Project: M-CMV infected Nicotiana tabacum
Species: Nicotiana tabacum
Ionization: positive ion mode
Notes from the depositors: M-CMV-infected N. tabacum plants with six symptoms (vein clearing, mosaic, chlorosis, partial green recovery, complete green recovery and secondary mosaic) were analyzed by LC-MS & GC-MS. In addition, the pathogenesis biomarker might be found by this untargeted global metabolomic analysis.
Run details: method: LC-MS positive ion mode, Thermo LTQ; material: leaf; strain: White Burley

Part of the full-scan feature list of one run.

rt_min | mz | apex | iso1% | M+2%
5.42 | 231.4 | 2.0e4 | - | -
5.42 | 994.6 | 1.7e4 | 50 | -
5.42 | 856.5 | 1.5e4 | - | -
5.42 | 789.5 | 1.4e4 | - | -
5.42 | 608.5 | 1.3e4 | - | -
5.42 | 999.6 | 9.4e3 | - | -
5.42 | 480.0 | 3.1e4 | - | -
5.42 | 880.9 | 2.9e4 | - | -
5.42 | 297.3 | 2.3e4 | - | -
5.42 | 643.5 | 1.2e4 | - | -
5.42 | 640.1 | 1.2e4 | - | -
5.42 | 957.4 | 1.1e4 | - | -
5.42 | 319.4 | 1.1e4 | - | -
5.42 | 839.7 | 9.8e3 | - | -
5.43 | 95.8 | 4.0e4 | - | -
5.43 | 960.0 | 3.7e4 | - | -
5.43 | 518.5 | 3.3e4 | - | -
5.43 | 323.5 | 2.8e4 | - | -
5.43 | 895.0 | 1.9e4 | 62 | -
5.43 | 642.4 | 1.4e4 | - | -
5.43 | 865.6 | 1.3e4 | - | -
5.43 | 983.0 | 1.2e4 | - | -
5.44 | 911.8 | 2.7e4 | - | -
5.44 | 395.4 | 2.1e4 | - | -
5.44 | 945.8 | 2.0e4 | 62 | -
5.44 | 930.0 | 1.7e4 | - | -
5.44 | 394.4 | 1.6e4 | - | -
5.44 | 683.5 | 1.6e4 | - | -
5.44 | 536.1 | 1.0e4 | - | -
5.44 | 735.9 | 1.0e4 | 58 | -
5.44 | 930.9 | 2.0e4 | - | -
5.44 | 820.9 | 1.3e4 | - | -
5.44 | 918.2 | 1.0e4 | - | -
5.45 | 353.4 | 2.3e4 | - | -
5.45 | 766.0 | 1.8e4 | 62 | -
5.45 | 705.5 | 1.6e4 | - | -
5.45 | 835.8 | 1.0e4 | - | -
5.46 | 686.9 | 2.4e4 | - | -
5.46 | 348.3 | 1.7e4 | - | -
5.46 | 821.9 | 1.4e4 | - | -
5.46 | 644.9 | 1.4e4 | - | -
5.46 | 833.9 | 1.2e4 | - | -
5.46 | 869.1 | 9.6e3 | - | -
5.47 | 647.1 | 3.3e4 | - | -
5.47 | 332.3 | 2.6e4 | 35 | -
5.47 | 696.5 | 2.3e4 | - | -
5.47 | 863.7 | 2.1e4 | - | -
5.47 | 956.8 | 1.3e4 | - | -
5.47 | 792.7 | 1.1e4 | - | -
5.47 | 900.6 | 1.1e4 | 89 | -
5.47 | 664.0 | 3.5e4 | - | -
5.47 | 964.1 | 2.4e4 | - | -
5.47 | 645.7 | 1.3e4 | - | -
5.48 | 299.2 | 5.6e4 | - | -
5.48 | 321.4 | 4.2e4 | - | -
5.48 | 721.8 | 3.9e4 | - | -
5.49 | 577.3 | 4.1e4 | - | -
5.49 | 560.6 | 3.6e4 | - | -
5.49 | 397.1 | 3.3e4 | - | -
5.49 | 992.0 | 2.2e4 | - | -
5.49 | 231.3 | 2.1e4 | - | -
5.49 | 338.4 | 1.9e4 | - | -
5.49 | 233.3 | 1.8e4 | - | -
5.49 | 719.2 | 1.1e4 | - | -
5.49 | 215.3 | 1.1e4 | - | -
5.49 | 609.4 | 1.1e4 | - | -
5.49 | 566.9 | 1.0e4 | - | -
5.49 | 993.5 | 4.8e4 | 97 | 25
5.49 | 695.8 | 2.4e4 | - | -
5.49 | 278.6 | 2.3e4 | - | -
5.49 | 314.4 | 1.1e4 | - | -
5.49 | 179.3 | 9.4e3 | - | -
5.50 | 793.7 | 2.6e4 | - | -
5.50 | 845.8 | 2.3e4 | - | -
5.50 | 855.9 | 2.1e4 | 69 | -
5.50 | 729.6 | 1.7e4 | - | -
5.50 | 704.4 | 1.5e4 | - | -
5.50 | 819.8 | 1.3e4 | - | -
5.50 | 892.9 | 1.3e4 | - | -
5.50 | 747.9 | 1.3e4 | - | -
5.50 | 608.0 | 1.0e4 | - | -
5.50 | 753.7 | 1.0e4 | - | -
5.50 | 742.3 | 9.8e3 | - | -
5.50 | 951.3 | 9.7e3 | - | -
5.50 | 756.5 | 9.5e3 | - | -
5.51 | 542.6 | 4.5e4 | - | -
5.51 | 931.8 | 4.4e4 | - | -
5.51 | 711.8 | 2.9e4 | 64 | -
5.51 | 862.7 | 2.8e4 | - | -
5.51 | 302.3 | 2.6e4 | - | -
5.51 | 294.5 | 2.5e4 | - | -
5.51 | 850.8 | 2.4e4 | - | -
5.51 | 965.0 | 2.2e4 | - | -
5.51 | 864.9 | 2.2e4 | - | -
5.51 | 868.0 | 1.9e4 | - | -
5.51 | 285.3 | 1.3e4 | - | -
5.51 | 611.4 | 1.2e4 | - | -
5.51 | 674.2 | 1.2e4 | - | -
5.51 | 616.9 | 1.2e4 | - | -
5.51 | 218.2 | 9.9e3 | - | -
5.52 | 368.6 | 5.3e4 | - | -
5.52 | 323.4 | 3.7e4 | - | -
5.52 | 847.9 | 3.3e4 | 61 | -
5.52 | 556.1 | 2.7e4 | 35 | -
5.52 | 784.7 | 2.4e4 | - | -
5.52 | 810.5 | 2.4e4 | - | -
5.52 | 920.0 | 2.3e4 | - | -
5.52 | 362.2 | 2.0e4 | - | -
5.52 | 638.6 | 2.0e4 | - | -
5.52 | 875.9 | 1.8e4 | - | -
5.52 | 866.9 | 1.8e4 | - | -
5.52 | 839.6 | 1.7e4 | - | -
5.52 | 959.5 | 1.6e4 | - | -
5.52 | 980.5 | 1.6e4 | - | -
5.52 | 239.2 | 1.5e4 | - | -
5.52 | 840.6 | 1.5e4 | 59 | -
5.52 | 615.8 | 1.5e4 | - | -
5.52 | 827.7 | 1.4e4 | - | -
5.52 | 393.5 | 1.4e4 | - | -
5.52 | 812.6 | 1.4e4 | 81 | -
5.52 | 327.4 | 1.4e4 | - | -
5.52 | 979.6 | 1.3e4 | - | -
5.52 | 773.9 | 1.2e4 | - | -
5.52 | 640.5 | 1.2e4 | - | -
5.52 | 605.8 | 1.1e4 | - | -
5.52 | 961.4 | 1.1e4 | - | -
5.52 | 944.7 | 1.1e4 | - | -
5.52 | 952.6 | 1.0e4 | - | -
5.52 | 579.2 | 1.0e4 | - | -
5.52 | 481.4 | 9.8e3 | - | -
5.52 | 363.1 | 9.6e3 | - | -
5.52 | 223.3 | 9.6e3 | - | -
5.52 | 949.4 | 9.4e3 | - | -
5.52 | 988.8 | 9.3e3 | - | -
5.52 | 384.3 | 5.2e4 | 25 | -
5.52 | 681.2 | 4.7e4 | - | -
5.52 | 928.8 | 3.5e4 | - | -
5.52 | 780.7 | 3.5e4 | 48 | -
5.52 | 815.7 | 3.1e4 | - | -
5.52 | 601.5 | 3.0e4 | - | -
5.52 | 665.5 | 2.7e4 | 46 | -
5.52 | 956.6 | 2.6e4 | - | -
5.52 | 95.4 | 2.3e4 | - | -
5.52 | 856.8 | 2.3e4 | 74 | -
5.52 | 789.8 | 2.2e4 | - | -
5.52 | 651.8 | 2.0e4 | 60 | -
5.52 | 315.6 | 2.0e4 | - | -
5.52 | 846.9 | 1.9e4 | - | -
5.52 | 850.2 | 1.8e4 | - | -
5.52 | 831.9 | 1.8e4 | 51 | -
5.52 | 805.7 | 1.7e4 | 79 | -
5.52 | 583.4 | 1.7e4 | - | -
5.52 | 661.9 | 1.7e4 | - | -
5.52 | 649.8 | 1.6e4 | 64 | -
5.52 | 842.4 | 1.4e4 | - | -
5.52 | 838.8 | 1.4e4 | - | -
5.52 | 975.6 | 1.4e4 | 59 | -
5.52 | 446.5 | 1.3e4 | - | -
5.52 | 990.0 | 1.3e4 | - | -
5.52 | 463.3 | 1.3e4 | - | -
5.52 | 679.3 | 1.2e4 | - | -
5.52 | 870.0 | 1.2e4 | - | -
5.52 | 439.5 | 9.8e3 | - | -
5.52 | 377.4 | 9.7e3 | - | -
5.52 | 603.7 | 9.6e3 | - | -
5.52 | 628.2 | 9.3e3 | - | -
5.53 | 760.8 | 4.4e4 | 51 | 27
5.53 | 723.7 | 4.4e4 | 46 | -
5.53 | 928.3 | 4.4e4 | 58 | -
5.53 | 677.8 | 3.6e4 | 65 | -
5.53 | 646.8 | 3.4e4 | - | -
5.53 | 672.6 | 3.2e4 | 41 | -
5.53 | 326.4 | 2.5e4 | - | -
5.53 | 328.2 | 2.2e4 | - | -
5.53 | 445.6 | 2.2e4 | - | -
5.53 | 782.7 | 2.0e4 | - | -
5.53 | 984.3 | 2.0e4 | - | -
5.53 | 691.8 | 1.9e4 | - | -
5.53 | 924.4 | 1.9e4 | - | -
5.53 | 798.7 | 1.7e4 | - | -
5.53 | 982.4 | 1.5e4 | 85 | -
5.53 | 791.7 | 1.5e4 | - | -
5.53 | 283.3 | 1.4e4 | - | -
5.53 | 828.7 | 1.4e4 | - | -
5.53 | 590.7 | 1.3e4 | - | -
5.53 | 986.7 | 1.3e4 | - | -
5.53 | 610.4 | 1.3e4 | - | -
5.53 | 779.6 | 1.1e4 | - | -
5.53 | 552.8 | 9.4e3 | - | -
5.54 | 423.4 | 5.2e4 | 30 | 16
5.54 | 886.5 | 4.9e4 | - | -
5.54 | 930.6 | 3.5e4 | - | -
5.54 | 784.4 | 3.3e4 | - | -
5.54 | 684.3 | 2.1e4 | - | -
5.54 | 835.7 | 1.7e4 | - | -
5.54 | 746.9 | 1.6e4 | - | -
5.54 | 546.7 | 1.6e4 | - | -
5.54 | 536.4 | 1.5e4 | - | -
5.54 | 715.6 | 1.4e4 | - | -
5.54 | 350.5 | 1.4e4 | - | -
5.54 | 610.2 | 1.4e4 | - | -
5.54 | 811.6 | 1.4e4 | - | -
5.54 | 973.2 | 1.2e4 | 64 | -
5.54 | 274.3 | 1.2e4 | - | -
5.54 | 697.5 | 1.2e4 | - | -
5.54 | 904.7 | 5.0e4 | - | -
5.54 | 785.7 | 3.0e4 | - | -
5.54 | 645.6 | 1.7e4 | - | -
5.54 | 937.4 | 1.6e4 | - | -
5.54 | 458.5 | 1.5e4 | - | -
5.55 | 958.7 | 1.6e4 | - | -
5.55 | 602.3 | 1.6e4 | - | -
5.55 | 335.4 | 1.2e4 | - | -
5.55 | 149.1 | 1.2e4 | - | -
5.55 | 444.9 | 1.0e4 | - | -
5.56 | 704.8 | 1.2e4 | - | -
5.56 | 352.5 | 1.0e4 | - | -
5.57 | 671.6 | 4.8e4 | - | -
5.57 | 911.9 | 4.0e4 | - | -
5.57 | 839.5 | 1.7e4 | - | -
5.57 | 606.8 | 1.5e4 | - | -
5.57 | 122.3 | 1.1e4 | - | -
5.57 | 829.6 | 1.2e4 | - | -
5.57 | 973.9 | 1.1e4 | - | -
5.57 | 988.4 | 1.1e4 | - | -
5.57 | 952.4 | 1.0e4 | - | -
5.57 | 833.7 | 9.3e3 | - | -
5.58 | 883.6 | 3.3e4 | 38 | -
5.58 | 601.5 | 3.0e4 | 24 | -
5.58 | 906.7 | 2.9e4 | 87 | -
5.58 | 965.0 | 2.4e4 | - | -
5.58 | 989.0 | 2.0e4 | - | -
5.58 | 684.1 | 1.7e4 | - | -
5.58 | 401.5 | 1.1e4 | - | -
5.58 | 341.4 | 1.1e4 | - | -
5.58 | 399.6 | 9.7e3 | - | -
5.59 | 937.0 | 3.1e4 | - | -
5.59 | 606.5 | 2.5e4 | - | -
5.59 | 600.5 | 2.1e4 | - | -
5.59 | 689.8 | 2.1e4 | - | -
5.59 | 716.5 | 1.5e4 | - | -
5.59 | 611.6 | 1.1e4 | - | -
5.59 | 422.2 | 1.0e4 | - | -
5.60 | 685.8 | 4.0e4 | - | -
5.60 | 885.8 | 3.7e4 | - | -
5.60 | 493.9 | 2.6e4 | 48 | -
5.60 | 680.3 | 2.1e4 | - | -
5.60 | 981.3 | 1.8e4 | - | -
5.60 | 953.9 | 1.7e4 | - | -
5.60 | 950.2 | 1.6e4 | - | -
5.60 | 867.5 | 1.6e4 | 39 | -
5.60 | 939.1 | 1.5e4 | - | -
5.60 | 847.4 | 1.5e4 | - | -
5.60 | 797.8 | 1.2e4 | - | -
5.60 | 730.6 | 1.1e4 | - | -
5.60 | 989.6 | 1.0e4 | - | -
5.60 | 999.0 | 9.4e3 | - | -
5.60 | 886.8 | 4.1e4 | - | -
5.60 | 920.0 | 3.9e4 | - | -
5.60 | 760.3 | 3.8e4 | - | -
5.60 | 687.0 | 3.5e4 | - | -
5.60 | 331.6 | 2.8e4 | - | -
5.60 | 882.7 | 2.1e4 | - | -
5.60 | 718.7 | 2.0e4 | 70 | -
5.60 | 843.7 | 2.0e4 | 66 | -
5.60 | 892.1 | 1.8e4 | - | -
5.60 | 315.4 | 1.8e4 | - | -
5.60 | 234.2 | 1.6e4 | - | -
5.60 | 994.1 | 1.6e4 | - | -
5.60 | 723.9 | 1.6e4 | - | -
5.60 | 859.4 | 1.4e4 | - | -
5.60 | 824.5 | 1.3e4 | - | -
5.60 | 707.7 | 1.3e4 | - | -
5.60 | 869.7 | 1.1e4 | - | -
5.60 | 948.4 | 1.1e4 | - | -
5.60 | 751.9 | 1.0e4 | - | -
5.60 | 420.4 | 1.0e4 | - | -
5.60 | 996.1 | 9.4e3 | - | -
5.61 | 688.8 | 5.3e4 | - | -
5.61 | 909.9 | 3.5e4 | - | -
5.61 | 881.1 | 3.5e4 | - | -
5.61 | 337.4 | 2.7e4 | - | -
5.61 | 717.7 | 2.3e4 | - | -
5.61 | 645.0 | 1.7e4 | - | -
5.61 | 605.9 | 1.7e4 | - | -
5.61 | 957.1 | 1.6e4 | - | -
5.61 | 875.9 | 1.6e4 | - | -
5.61 | 976.3 | 1.5e4 | - | -
5.61 | 568.6 | 1.5e4 | - | -
5.61 | 858.4 | 1.2e4 | - | -
5.61 | 978.7 | 1.2e4 | - | -
5.61 | 661.9 | 1.0e4 | - | -
5.61 | 481.6 | 9.4e3 | - | -
5.62 | 291.1 | 3.8e4 | - | -
5.62 | 893.9 | 3.8e4 | - | -
5.62 | 308.2 | 3.4e4 | - | -
5.62 | 627.9 | 3.1e4 | 65 | -
5.62 | 712.8 | 2.2e4 | - | -
5.62 | 683.7 | 2.1e4 | - | -
5.62 | 985.5 | 1.9e4 | - | -
5.62 | 630.0 | 1.5e4 | - | -
5.62 | 313.3 | 1.4e4 | - | -
5.62 | 859.0 | 1.3e4 | - | -
5.62 | 884.0 | 1.2e4 | - | -
5.62 | 992.1 | 1.2e4 | - | -
5.62 | 512.7 | 1.1e4 | - | -
5.62 | 482.5 | 1.0e4 | - | -
5.62 | 288.4 | 1.0e4 | - | -
5.62 | 600.0 | 9.8e3 | - | -
5.63 | 496.6 | 5.0e4 | 41 | -
5.63 | 518.5 | 3.3e4 | - | -
5.63 | 921.0 | 3.2e4 | - | -
5.63 | 863.8 | 2.7e4 | - | -
5.63 | 346.3 | 2.6e4 | - | -
5.63 | 851.9 | 2.4e4 | - | -
5.63 | 926.9 | 1.7e4 | 57 | -
5.63 | 918.9 | 1.7e4 | - | -
5.63 | 468.5 | 1.6e4 | - | -
5.63 | 790.9 | 1.5e4 | - | -
5.63 | 850.1 | 1.4e4 | - | -
5.63 | 429.5 | 1.3e4 | - | -
5.63 | 984.9 | 1.1e4 | - | -
5.63 | 643.9 | 1.1e4 | - | -
5.63 | 292.3 | 4.0e4 | - | -
5.63 | 830.0 | 3.2e4 | - | -
5.63 | 865.7 | 2.4e4 | - | -
5.63 | 380.4 | 2.3e4 | - | -
5.63 | 336.4 | 2.2e4 | - | -
5.63 | 825.0 | 2.2e4 | - | -
5.63 | 789.8 | 1.9e4 | - | -
5.63 | 991.7 | 1.8e4 | - | -
5.63 | 924.6 | 1.6e4 | - | -
5.63 | 351.5 | 1.3e4 | - | -
5.63 | 766.0 | 1.3e4 | - | -
5.63 | 939.9 | 1.1e4 | 59 | -
5.63 | 372.4 | 1.1e4 | - | -
5.64 | 330.3 | 2.3e4 | - | -
5.64 | 551.6 | 1.3e4 | - | -
5.64 | 733.8 | 1.0e4 | - | -
5.65 | 801.7 | 2.5e4 | - | -
5.65 | 964.8 | 1.8e4 | - | -
5.65 | 842.8 | 1.4e4 | - | -
5.65 | 623.7 | 1.4e4 | 51 | -
5.65 | 732.6 | 1.2e4 | - | -
5.65 | 286.4 | 9.7e3 | - | -
5.65 | 443.7 | 2.8e4 | - | -
5.65 | 270.4 | 2.7e4 | - | -
5.65 | 774.8 | 2.2e4 | - | -
5.65 | 775.7 | 1.8e4 | - | -
5.65 | 828.8 | 1.1e4 | - | -
5.65 | 749.0 | 9.9e3 | - | -
5.66 | 427.4 | 3.6e4 | 34 | -
5.66 | 743.8 | 2.2e4 | 73 | -
5.66 | 449.6 | 1.6e4 | - | -
5.67 | 836.6 | 1.1e4 | - | -
5.68 | 841.9 | 1.3e4 | - | -
5.68 | 350.5 | 1.7e4 | - | -
5.68 | 753.8 | 1.3e4 | - | -
5.68 | 392.3 | 1.2e4 | - | -
5.68 | 764.8 | 1.1e4 | - | -
5.69 | 863.4 | 2.4e4 | - | -
5.69 | 861.7 | 2.0e4 | - | -
5.69 | 651.9 | 1.9e4 | - | -
5.69 | 704.8 | 1.7e4 | - | -
5.69 | 394.5 | 1.1e4 | - | -
5.70 | 792.5 | 5.2e4 | 49 | -
5.70 | 271.3 | 4.8e4 | - | -
5.70 | 785.8 | 3.3e4 | 63 | -
5.70 | 381.5 | 1.6e4 | - | -
5.70 | 843.9 | 1.2e4 | - | -
5.70 | 429.6 | 1.2e4 | - | -
5.70 | 255.2 | 1.1e4 | - | -
5.70 | 875.3 | 9.5e3 | - | -
5.71 | 913.1 | 4.5e4 | - | -
5.71 | 911.8 | 4.1e4 | - | -
5.71 | 662.8 | 3.4e4 | - | -
5.71 | 300.5 | 2.8e4 | - | -
5.71 | 985.8 | 1.6e4 | 73 | -
5.71 | 730.4 | 1.4e4 | - | -
5.71 | 322.4 | 1.2e4 | - | -
5.71 | 649.8 | 1.2e4 | - | -
5.71 | 622.6 | 1.1e4 | - | -
5.71 | 996.9 | 9.7e3 | - | -
5.71 | 601.5 | 5.1e4 | 42 | -
5.71 | 920.0 | 4.8e4 | - | -
5.71 | 905.7 | 3.0e4 | - | -
5.71 | 662.6 | 2.5e4 | - | -
5.71 | 600.5 | 2.2e4 | - | -
5.71 | 859.8 | 1.7e4 | - | -
5.71 | 814.8 | 1.3e4 | - | -
5.71 | 809.8 | 1.2e4 | - | -
5.71 | 858.8 | 1.0e4 | - | -
5.71 | 987.1 | 1.0e4 | - | -
5.71 | 759.0 | 1.0e4 | - | -
5.72 | 829.8 | 4.8e4 | 61 | -
5.72 | 688.8 | 4.2e4 | - | -
5.72 | 878.3 | 3.8e4 | - | -
5.72 | 938.1 | 2.7e4 | - | -
5.72 | 825.8 | 2.6e4 | - | -
5.72 | 708.2 | 1.3e4 | 65 | -
